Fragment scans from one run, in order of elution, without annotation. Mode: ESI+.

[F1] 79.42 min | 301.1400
over 40%: 241.2794,245.2227,244.2558,243.1107,255.2600. 10 to 40%: 173.1112,109.0590,189.2078,284.2188,179.1155,199.1740,175.0940,259.1772,267.1452,202.2547,171.0985,185.1668,187.2130.

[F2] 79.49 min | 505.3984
over 40%: 487.5170. 10 to 40%: 497.0471,488.4009,447.3814,420.0452,463.1788,445.2268,283.1016,281.1843. up to 10%: 446.2499,420.9748,403.8488,388.2638,469.4109,282.0451,355.1388,461.3178,253.0544.

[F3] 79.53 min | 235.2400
over 40%: 118.0948. 10 to 40%: 178.1316,138.0743,193.0041. up to 10%: 132.1473,217.2022,218.1197,175.0615,136.0709,178.9037,98.0891.

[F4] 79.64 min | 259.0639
over 40%: 162.0833,199.2155,241.2410,185.1297,202.2580. 10 to 40%: 242.1563,229.1521,231.2422,240.2107,187.2103,200.2331,218.1109,137.9928. up to 10%: 213.2527,201.1366,158.1115,175.1779,104.1346.

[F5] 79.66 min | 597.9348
over 40%: 581.5751,580.5443,513.1783,537.8386,579.6603. 10 to 40%: 539.5212,555.2377,540.6653,342.2109,451.2831,479.7709,535.5262,211.1410. up to 10%: 435.3616,415.2988,530.1767,255.2644,561.8586.

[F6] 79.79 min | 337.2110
over 40%: 319.2674. 10 to 40%: 279.2454,277.2400,295.2051,320.2563,179.0726,301.3606,249.2561. up to 10%: 291.2581,235.0872,293.3526,265.2337,302.1972,253.2862,221.1923,278.1960,137.1231,109.0664.

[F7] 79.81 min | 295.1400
over 40%: 238.2085,277.2246. 10 to 40%: 278.2731,196.1537,181.1664,140.1472,235.1950. up to 10%: 182.2249,197.2180,239.1642,253.2312,195.2111,183.2126,249.2758,100.1262,263.2323,237.2348,141.0950.

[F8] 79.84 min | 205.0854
over 40%: 163.0703,149.1221. 10 to 40%: 187.1403,188.1863,147.0467,105.1404,161.0978. up to 10%: 163.9926,123.1124,135.1147,119.1558,69.0817.

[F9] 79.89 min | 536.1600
over 40%: 299.0609,476.8689,281.0504,415.0354,417.8557,149.0445. 10 to 40%: 167.0550,359.0274,320.9185,344.9758,476.7578,451.8615,221.0836. up to 10%: 503.1073,223.0630,358.8432,434.8588,322.9145.

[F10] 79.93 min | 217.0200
over 40%: 157.0805. 10 to 40%: 175.9867,199.1579,175.1940,173.0981,158.0362,155.1437. up to 10%: 198.2043,189.1452,200.0572,115.0463,172.1297,161.1428.

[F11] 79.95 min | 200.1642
over 40%: 158.1161. 10 to 40%: 140.0903,139.1695. up to 10%: 142.0714,141.0577,183.2018.

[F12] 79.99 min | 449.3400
over 40%: 431.3091. 10 to 40%: 391.2436,432.3673,290.1926,141.1177,142.1544,364.1515,433.1768,291.1102,389.2728,365.1811,319.2724,390.1106. up to 10%: 386.9989,307.2830,417.4445,270.2781,309.2912.

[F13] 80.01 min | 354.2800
over 40%: 103.0274,175.0649. 10 to 40%: 118.0870,337.2422,336.3216. up to 10%: 294.3678.

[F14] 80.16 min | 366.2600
over 40%: 154.1205,268.2984,221.0843. 10 to 40%: 266.9864,152.1654,338.6579,194.8962,295.8427,325.0326.

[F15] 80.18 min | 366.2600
over 40%: 348.4052,349.2762,308.3329,305.8322. 10 to 40%: 309.2403,154.1748,294.3503,303.2867,321.3529,249.0475,284.2451,177.1233,208.0960,330.2852,252.2128,279.1570,200.2129,324.2319.

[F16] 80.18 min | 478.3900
over 40%: 419.8513. 10 to 40%: 322.9138,360.8379,304.9029,418.8545. up to 10%: 478.3849,263.8983,167.9930,437.8581,359.8409,394.8440.

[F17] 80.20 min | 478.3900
over 40%: 460.2950,461.4612. 10 to 40%: 419.1221,418.0853,393.7043,420.0340,360.7761,421.1459,433.6540,415.3804. up to 10%: 391.3059,462.2855,442.9659,469.8195,356.9275,349.4238,296.8401,437.3578.

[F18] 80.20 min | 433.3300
over 40%: 98.9840. 10 to 40%: 210.9495,149.0225. up to 10%: 208.9512,154.1199,238.9959,392.8411,123.1166,137.1326,387.0188,176.0286,296.0984,123.0773,95.0848,104.1320,227.9786.

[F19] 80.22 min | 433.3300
over 40%: 320.9601,415.3446,275.1029,289.1408,322.9264,416.3217. 10 to 40%: 141.0544,375.1770,373.2141,293.2531,318.9671,154.1481,315.0990,345.2469,390.2804,348.8965,307.2681,211.0812.

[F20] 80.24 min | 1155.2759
over 40%: 1137.7085,1095.1943,1111.2469. 10 to 40%: 1008.8387,861.2511,1025.2368,1120.0938,1093.4733,1110.1615,894.9130,986.1029,1146.5045,578.2635,993.6803,1051.8392,1011.0162,568.4601,1112.9591.

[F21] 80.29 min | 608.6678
over 40%: 590.7651,591.7427. 10 to 40%: 352.4055,296.3472. up to 10%: 548.8573,552.4503.

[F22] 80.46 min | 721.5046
over 40%: 595.4827,703.7184,661.4280. 10 to 40%: 702.7970,704.7599,663.6533,184.0066,636.7309,676.7144,705.6615,635.8855,685.5475,686.6310,356.3621,620.6351,597.3511,576.6471,634.4806.

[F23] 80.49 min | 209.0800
over 40%: 191.0385,149.0279. 10 to 40%: 167.0595,152.1345. up to 10%: 151.1672,192.2142,165.2031.

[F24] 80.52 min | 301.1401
over 40%: 240.2677,283.1741,245.1762,241.1972. 10 to 40%: 284.1466,193.8069,213.2487,227.0984,216.1329,190.7706,243.2393,182.1831,242.1544,179.0391,237.2565,217.1512. up to 10%: 266.1877,218.1696.

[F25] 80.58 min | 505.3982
over 40%: 487.3784,447.2185. 10 to 40%: 488.4729,496.9568,281.1111,421.0692,445.3835,283.0608,463.4946,469.3681,343.1308,448.4277,379.3112,345.3608,446.2855. up to 10%: 444.2968,489.3087,470.3586.

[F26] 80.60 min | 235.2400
over 40%: 118.1445. 10 to 40%: 178.1780,138.1436. up to 10%: 193.0660,217.2640,132.1628.

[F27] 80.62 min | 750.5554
over 40%: 707.6252,732.7408. 10 to 40%: 733.7529,665.1897,626.8552,690.3328,652.7362,692.8962,691.1647,387.1204,673.4404,708.3719,587.6194,627.7977,669.1974,742.8125,715.3182,632.9011.

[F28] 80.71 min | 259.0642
over 40%: 162.1851,199.1210,241.1959,185.1324,217.1579. 10 to 40%: 200.1474,202.2050,198.1581,229.2089,183.2153,240.1575,218.0659,230.2468,242.2204,231.1543,144.1848. up to 10%: 201.1664,176.1197.

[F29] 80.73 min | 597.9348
over 40%: 579.6850,580.5479,538.1953,581.6310. 10 to 40%: 513.2720,539.6094,568.2786,536.6341,537.4601,553.5638,554.4557,540.8317,357.2569,483.5489,541.8167,503.3354,563.4061,371.1393.

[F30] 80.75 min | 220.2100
over 40%: 202.1634,164.2064. 10 to 40%: 203.0984,162.1471,161.0832,160.1771,163.1374,176.1736,118.1507,185.1621,193.0632,123.0187. up to 10%: 149.1152,179.1454,83.0908,140.1793,133.0543,137.1393.

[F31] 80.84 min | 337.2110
over 40%: 319.2649,277.2360. 10 to 40%: 320.2366,301.3569,279.1423,179.0319,252.1954,253.2161,249.1996,278.2901. up to 10%: 177.1926,235.0959,193.2060,221.1141,291.1527,265.2035,209.1172,328.2936.

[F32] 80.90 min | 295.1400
over 40%: 238.2251,277.1889,278.2909. 10 to 40%: 196.2171,237.1409,195.2070. up to 10%: 181.2177,140.1663,198.2132,239.2081,235.2125,253.2885,259.3129,220.2671,251.0827,178.1694,236.1012,249.2139.

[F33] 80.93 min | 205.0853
over 40%: 163.0114,149.0593,188.1976. 10 to 40%: 164.0523,187.1595,147.1143,148.1885,177.1783. up to 10%: 146.1148,144.0156,111.0699,119.1081,121.1186,135.1533,130.1641,145.0468,121.9389.

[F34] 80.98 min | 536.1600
over 40%: 299.0609,476.8688,281.0503,415.0353,149.0445,417.8559. 10 to 40%: 167.0550,320.9183,476.7576,359.0276,344.9758,451.8613. up to 10%: 223.0629,503.1060,358.8421,221.0839,322.9143,302.9076.

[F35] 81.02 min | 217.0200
over 40%: 217.0176. up to 10%: 158.9470,155.0699,157.9341,158.0119,175.9847,173.0800,157.0968,114.0914,193.9959,111.0437,98.9752,174.9709,176.0217,156.1011,160.0177,174.1484,199.1113.

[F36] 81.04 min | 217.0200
over 40%: 157.0613,175.9836. 10 to 40%: 158.1303,199.2481,173.0898,200.1211,155.0523. up to 10%: 175.0865,111.1361,120.0863,201.0398,158.9978,163.1765,144.0893,123.1304.

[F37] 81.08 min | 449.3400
over 40%: 431.4450. 10 to 40%: 391.2744,413.4673,291.1980,432.4524,389.4805,433.2336,290.1905,179.0649,364.3311. up to 10%: 361.3516,390.2567,392.1718,289.2214,407.4432,365.1026,347.0809,440.8819.

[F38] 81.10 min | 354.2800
over 40%: 103.0607,175.0511,118.0743. 10 to 40%: 337.2671. up to 10%: 294.0504.

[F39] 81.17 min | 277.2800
over 40%: 146.1524. 10 to 40%: 132.1025,259.2271. up to 10%: 220.1971,217.1619,260.2408,219.1684,235.0962,180.1812,221.0763,231.2249,193.2312,151.1832,205.0885.

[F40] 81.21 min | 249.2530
over 40%: 132.1381. 10 to 40%: 118.1225. up to 10%: 192.1380,232.1695.

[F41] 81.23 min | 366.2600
over 40%: 154.1200,268.3010. 10 to 40%: 351.6765,205.1926.

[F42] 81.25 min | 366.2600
over 40%: 349.2841,348.2207. 10 to 40%: 309.0289,324.2727,321.3940,294.2806,281.1821,322.2971,308.0364,320.3897,154.1099,307.1270,282.0142,306.2742,357.0141,168.9922,296.2638. up to 10%: 284.9759.

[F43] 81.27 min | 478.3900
over 40%: 419.8513. 10 to 40%: 322.9139,360.8380,418.8546,304.9031. up to 10%: 478.3904,167.9930,263.9023,281.9107,179.0340.

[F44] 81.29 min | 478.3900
over 40%: 460.4124,461.3624,420.1459,417.9956. 10 to 40%: 393.1148,419.2545,443.3557,394.0509,391.3297,362.1919,442.1816,469.7715,433.2552,405.3474,420.8877,366.2451. up to 10%: 457.2850,347.2144.

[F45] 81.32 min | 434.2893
over 40%: 416.3963,376.0969,417.4478. 10 to 40%: 322.9995,323.8725,178.0396,290.1605,392.3154,374.1675,362.3072,156.1883,375.0546,335.3529,426.2383,348.9257,289.3222,380.1271,322.1361.

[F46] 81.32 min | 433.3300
over 40%: 98.9840. 10 to 40%: 210.9494,208.9530,149.0231. up to 10%: 154.1203,239.0002,106.9052,320.9192,392.8467,101.0463,276.7881,294.1358,406.0919,247.0724,242.0182,399.3824,97.9344.

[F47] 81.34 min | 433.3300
over 40%: 415.3911,275.2458,320.9794,141.0981,323.0088,416.3335,289.2534. 10 to 40%: 293.2097,154.1590,307.2123,318.8166,149.0073,397.2926,373.3263,375.2113,99.1297,221.2012,303.2300.

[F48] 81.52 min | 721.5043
over 40%: 184.0729. 10 to 40%: 185.0771. up to 10%: 583.9926,186.9859,388.2554,678.4496,95.0834,482.2148,151.1451,218.0521,609.6305.

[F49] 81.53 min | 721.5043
over 40%: 703.7916,704.7065,595.5170,636.4011,702.7905,661.6941,184.0624,686.8176,580.6060. 10 to 40%: 692.4722,663.3042,597.6429,660.2401,678.4525,576.5178,469.4800,606.9847,552.6670.

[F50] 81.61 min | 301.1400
over 40%: 283.2657,241.2622. 10 to 40%: 240.2817,245.2641,255.2568,259.1852,179.1535,171.1147,218.2288,199.1466,213.1030,123.0336,85.0965,277.0321,150.1642. up to 10%: 139.1065,201.1881,155.0922.

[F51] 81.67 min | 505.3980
over 40%: 487.4342. 10 to 40%: 447.2865,488.3824,445.2549,496.7911,420.0716,462.4254,421.0766,448.2313,283.2016,325.2397. up to 10%: 446.2525,281.1286,417.2022,364.3455,461.4166,463.3364,452.4005.

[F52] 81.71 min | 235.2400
over 40%: 118.1576. 10 to 40%: 178.2100,138.0730. up to 10%: 193.0666,132.1609,217.1476,175.0607,136.1674,218.1966.

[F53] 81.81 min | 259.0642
over 40%: 162.1535,241.2301,199.1585,229.0864. 10 to 40%: 217.1465,202.1801,185.1356,198.2267,240.2646,203.2490,231.2730,200.9294,242.1337,215.1444,129.0928,230.2557. up to 10%: 195.2102,177.0990.

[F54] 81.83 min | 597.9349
over 40%: 581.5980,580.5978,538.0012,579.5099. 10 to 40%: 512.7046,540.3004,563.5410,562.2970,539.0261,555.5852,409.4987,513.4000,583.4465,469.4933,509.5575,523.3912,465.4929,449.3526.

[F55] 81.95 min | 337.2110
over 40%: 319.3256. 10 to 40%: 320.1950,279.2880,277.2096,301.2523,280.3126,252.1765. up to 10%: 309.2943,179.0990,113.1035,231.0486,265.2176,281.3007,191.1031,222.2526,181.1378,211.2563,296.3405.

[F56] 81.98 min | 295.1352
over 40%: 238.2433,277.2713,278.2834. 10 to 40%: 235.2861,180.1793,140.1322. up to 10%: 239.0103,237.2584,253.1729,249.3135,254.0125,263.2649,210.2112,207.2227,141.0419,179.1394,197.1146,252.2040.

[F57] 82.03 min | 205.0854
over 40%: 163.0140,149.0788. 10 to 40%: 188.1451,104.1352,163.9837,147.0310,187.1208. up to 10%: 148.0829,161.1921,177.2056,136.1214,189.0101,109.1201,121.1410,129.1067,162.1935.

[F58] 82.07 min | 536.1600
over 40%: 299.0610,476.8691,415.0355,281.0504,417.8560. 10 to 40%: 149.0445,320.9183,167.0551,476.7581,344.9758,359.0279,451.8621,358.8430,434.8594. up to 10%: 221.0841,223.0631,322.9138,302.9081.

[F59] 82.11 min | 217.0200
over 40%: 157.1155. 10 to 40%: 175.9824,158.0454,199.1836,200.1062,155.1648,173.1357. up to 10%: 159.1412,129.0349,175.1042,112.1366,189.1170,147.0705,201.9922.

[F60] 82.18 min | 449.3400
over 40%: 431.4066,391.2227. 10 to 40%: 389.3388,432.2960,291.1879,433.2081,405.3826,365.1303,142.1595,392.1443,363.8678,347.2881,287.7351. up to 10%: 309.1293,289.1804,367.2317,407.3191,350.1652.

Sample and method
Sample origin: Homo sapiens
Acquired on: LTQ Orbitrap Velos
This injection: time: 48 h; treatment: mock infection; extract: MPLEx chloroform/methanol, organic phase; material: primary human airway epithelial cells; method: lipidomics, positive mode, LTQ Orbitrap Velos, HSS T3 column
Project: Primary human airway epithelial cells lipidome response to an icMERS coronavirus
